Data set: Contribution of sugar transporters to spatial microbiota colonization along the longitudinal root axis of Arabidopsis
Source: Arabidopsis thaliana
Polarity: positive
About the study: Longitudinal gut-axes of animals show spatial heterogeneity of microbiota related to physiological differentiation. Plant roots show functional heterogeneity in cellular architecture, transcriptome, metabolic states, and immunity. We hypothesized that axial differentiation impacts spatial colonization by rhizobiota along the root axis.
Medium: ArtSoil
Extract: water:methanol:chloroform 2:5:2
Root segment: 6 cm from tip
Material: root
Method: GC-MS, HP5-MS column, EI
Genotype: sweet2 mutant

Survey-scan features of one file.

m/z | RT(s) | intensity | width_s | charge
414.2 | 1027 | 5.7e4 | 2 | 1
156.1 | 1027 | 1.5e4 | 2 | -
128.1 | 1027 | 1.0e4 | 2 | -
333.1 | 1032 | 1.6e4 | 2 | -
221.1 | 1037 | 1.4e4 | 2 | 1
281.0 | 1037 | 1.3e4 | 2 | 1
355.1 | 1037 | 1.7e4 | 2 | 1
429.1 | 1037 | 1.6e4 | 2 | 1
299.0 | 1075 | 1.3e4 | 2 | 1
387.2 | 1075 | 1.2e4 | 2 | 1
73.1 | 1094 | 4.2e4 | 3 | -
355.1 | 1094 | 2.3e4 | 2 | -
281.0 | 1094 | 2.8e4 | 2 | 1
221.1 | 1094 | 2.6e4 | 2 | 1
429.1 | 1094 | 2.1e4 | 2 | 1
503.2 | 1094 | 1.1e4 | 2 | 1
204.1 | 1140 | 4.0e4 | 2 | 1
217.1 | 1142 | 1.3e4 | 3 | 1
73.1 | 1147 | 5.3e4 | 3 | 1
221.1 | 1147 | 4.7e4 | 2 | 1
281.0 | 1147 | 4.7e4 | 2 | 1
355.1 | 1148 | 6.0e4 | 2 | 1
429.1 | 1148 | 2.7e4 | 2 | 1
295.1 | 1148 | 1.4e4 | 2 | 1
341.0 | 1148 | 1.3e4 | 2 | 1
503.2 | 1148 | 1.2e4 | 2 | 1
186.1 | 1170 | 1.1e4 | 2 | 1
143.1 | 1197 | 1.8e4 | 2 | 1
361.2 | 1197 | 1.2e6 | 2 | 1
73.1 | 1197 | 4.1e5 | 2 | 1
217.1 | 1197 | 4.1e5 | 2 | 1
147.1 | 1197 | 3.0e5 | 2 | 1
437.2 | 1197 | 1.8e5 | 2 | 1
271.1 | 1197 | 1.5e5 | 2 | 1
169.1 | 1197 | 1.4e5 | 2 | 1
103.0 | 1197 | 1.1e5 | 2 | 1
129.0 | 1197 | 9.6e4 | 2 | 1
243.1 | 1197 | 8.8e4 | 2 | 1
451.3 | 1197 | 7.4e4 | 2 | 1
319.2 | 1197 | 7.0e4 | 2 | -
